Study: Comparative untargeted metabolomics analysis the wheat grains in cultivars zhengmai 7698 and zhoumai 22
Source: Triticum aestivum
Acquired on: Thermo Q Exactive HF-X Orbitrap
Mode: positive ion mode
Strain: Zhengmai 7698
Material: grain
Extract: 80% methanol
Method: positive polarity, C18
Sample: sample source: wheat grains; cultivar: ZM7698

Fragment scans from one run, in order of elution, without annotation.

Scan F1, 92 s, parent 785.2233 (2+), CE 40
{"mz": [878.842, 399.041, 339.022, 329.143, 307.980, 300.972, 279.000, 220.146, 220.121, 185.078, 184.074, 180.163, 145.049, 127.039, 125.000], "intensity": [7.37, 7.71, 7.03, 6.36, 6.71, 7.48, 16.00, 24.69, 12.04, 8.81, 100.00, 6.77, 9.78, 10.11, 15.09]}

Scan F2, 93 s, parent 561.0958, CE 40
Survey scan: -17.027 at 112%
{"mz": [399.042, 339.022, 309.011, 300.979, 291.000, 280.004, 279.001, 278.003, 276.999, 236.990, 218.980, 216.918, 212.970, 200.969, 188.969, 176.969, 172.974, 170.960, 160.975, 148.975, 146.959, 134.959], "intensity": [19.20, 39.75, 27.34, 6.64, 6.55, 4.05, 100.00, 4.00, 5.08, 33.37, 20.61, 25.24, 5.11, 13.56, 23.86, 16.22, 4.03, 4.85, 10.64, 5.90, 4.63, 7.99]}

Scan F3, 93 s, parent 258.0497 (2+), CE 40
{"mz": [232.997, 200.045, 191.039, 184.073, 177.023, 125.000, 104.107, 97.029, 86.097, 85.029, 60.081], "intensity": [2.14, 2.02, 2.57, 12.73, 2.69, 18.76, 100.00, 3.17, 11.65, 3.41, 3.87]}

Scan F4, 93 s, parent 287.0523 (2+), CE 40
{"mz": [300.959, 291.004, 287.053, 213.291, 206.026, 197.021, 186.077, 174.018, 165.014, 145.050, 143.001, 128.023, 127.039, 119.018, 99.044, 98.975, 97.029, 85.029, 81.034, 73.029, 69.034, 57.034], "intensity": [27.15, 25.02, 47.71, 100.00, 54.10, 17.97, 18.26, 20.00, 14.67, 21.56, 21.61, 16.80, 27.93, 20.36, 21.45, 24.89, 34.38, 60.40, 30.22, 15.49, 38.65, 22.36]}

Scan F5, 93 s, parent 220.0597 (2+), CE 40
{"mz": [214.835, 214.809, 205.951, 200.043, 191.971, 191.039, 189.007, 182.033, 174.113, 170.996, 161.028, 160.060, 158.997, 152.023, 146.023, 110.975, 98.976, 97.029, 85.029, 73.029, 72.938, 58.066], "intensity": [48.47, 64.56, 42.23, 42.72, 63.01, 68.54, 44.78, 48.79, 55.63, 75.97, 44.32, 56.07, 47.89, 40.68, 48.40, 53.79, 87.91, 60.68, 100.00, 45.63, 46.55, 58.69]}

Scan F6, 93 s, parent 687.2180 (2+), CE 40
{"mz": [1053.593, 969.111, 650.802, 354.106, 353.592, 353.092, 300.968, 213.710, 213.684, 183.085, 182.081, 166.058, 165.055, 163.060, 147.044, 145.050, 137.080, 136.076, 127.039, 123.044, 119.050, 97.029], "intensity": [8.28, 9.03, 10.86, 11.11, 18.02, 13.44, 32.30, 71.78, 51.07, 45.51, 100.00, 27.81, 50.24, 20.24, 12.30, 19.43, 15.95, 66.70, 23.38, 18.15, 9.86, 8.39]}

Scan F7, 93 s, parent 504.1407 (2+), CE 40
{"mz": [423.115, 333.585, 333.083, 300.967, 263.060, 254.053, 252.058, 242.055, 236.044, 221.535, 219.017, 213.720, 213.681, 212.045, 191.038, 182.033, 173.028, 158.997, 145.049, 127.039, 97.029, 85.029], "intensity": [3.16, 20.51, 100.00, 3.97, 3.60, 2.92, 11.73, 12.62, 13.89, 3.06, 5.72, 4.66, 9.26, 3.41, 6.25, 6.06, 3.66, 3.71, 6.96, 6.79, 5.63, 8.12]}

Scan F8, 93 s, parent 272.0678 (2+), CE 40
{"mz": [272.065, 263.060, 261.028, 219.018, 201.007, 200.044, 191.541, 191.039, 182.997, 182.034, 170.996, 161.028, 158.997, 155.029, 146.023, 127.039, 110.013, 98.976, 97.029, 85.029, 73.029, 57.034], "intensity": [88.13, 22.42, 15.78, 20.31, 15.04, 33.64, 11.68, 100.00, 10.83, 57.47, 23.75, 12.90, 23.90, 10.83, 19.82, 11.95, 13.16, 22.16, 17.20, 17.60, 20.46, 18.09]}

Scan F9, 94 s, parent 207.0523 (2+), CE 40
{"mz": [191.039, 189.055, 189.007, 182.033, 179.070, 175.039, 170.996, 164.070, 161.060, 161.028, 158.997, 147.044, 146.060, 146.023, 128.986, 119.049, 110.976, 110.013, 98.976, 97.029, 85.029, 73.029], "intensity": [26.05, 43.37, 25.78, 22.65, 21.63, 39.39, 38.83, 30.44, 43.30, 22.22, 26.34, 100.00, 20.15, 29.05, 20.73, 37.86, 38.19, 17.90, 49.74, 22.06, 37.06, 21.36]}

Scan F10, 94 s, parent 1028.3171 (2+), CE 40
{"mz": [1727.426, 765.242, 729.712, 709.221, 300.987, 300.943, 241.900], "intensity": [27.08, 33.20, 23.18, 42.92, 81.84, 100.00, 24.55]}

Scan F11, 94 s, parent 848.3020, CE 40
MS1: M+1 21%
{"mz": [300.968, 255.936, 215.029, 160.013, 136.077, 98.078], "intensity": [36.45, 8.26, 100.00, 9.15, 12.89, 8.75]}

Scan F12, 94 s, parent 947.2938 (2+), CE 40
{"mz": [1103.753, 572.077, 418.615, 362.058, 300.953, 215.436, 172.022], "intensity": [8.54, 10.87, 8.83, 9.96, 17.42, 100.00, 9.38]}
